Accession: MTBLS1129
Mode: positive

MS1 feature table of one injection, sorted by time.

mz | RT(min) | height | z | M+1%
371.218 | 7.91 | 1.9e4 | - | -
261.130 | 7.91 | 8.4e3 | - | -
766.567 | 7.91 | 8.8e3 | - | -
236.070 | 7.91 | 6.6e3 | - | -
145.953 | 7.91 | 4.6e3 | - | -
69.994 | 7.91 | 4.4e3 | - | -
428.333 | 7.92 | 9.5e3 | - | -
472.362 | 7.92 | 8.7e3 | 1 | 36
229.140 | 7.92 | 8.3e3 | - | -
605.553 | 7.92 | 4.8e3 | - | -
163.097 | 7.92 | 4.7e3 | - | -
384.309 | 7.92 | 4.3e3 | - | -
478.329 | 7.92 | 3.9e3 | - | -
140.996 | 7.92 | 1.5e4 | - | -
217.107 | 7.92 | 9.3e3 | - | -
372.224 | 7.92 | 4.3e3 | - | -
184.985 | 7.93 | 1.6e4 | - | -
621.439 | 7.93 | 1.4e4 | - | -
143.958 | 7.93 | 1.1e4 | - | -
217.104 | 7.93 | 9.3e3 | - | -
337.103 | 7.93 | 4.8e3 | - | -
247.167 | 7.93 | 4.4e3 | - | -
713.439 | 7.93 | 4.2e3 | - | -
605.546 | 7.93 | 4.1e3 | - | -
190.105 | 7.93 | 3.8e3 | - | -
653.319 | 7.93 | 1.6e4 | 1 | 25
865.518 | 7.93 | 5.8e3 | - | -
186.980 | 7.94 | 6.1e3 | - | -
328.319 | 7.94 | 5.5e3 | - | -
111.091 | 7.94 | 4.9e3 | - | -
814.691 | 7.94 | 4.0e3 | - | -
867.539 | 7.94 | 1.3e4 | - | -
489.360 | 7.94 | 8.7e3 | - | -
142.988 | 7.94 | 6.4e3 | - | -
836.661 | 7.94 | 4.6e3 | - | -
166.106 | 7.95 | 6.6e3 | - | -
218.151 | 7.95 | 4.0e3 | - | -
667.556 | 7.95 | 6.3e3 | 1 | 52
824.553 | 7.95 | 5.3e3 | - | -
813.681 | 7.96 | 9.1e3 | 1 | 49
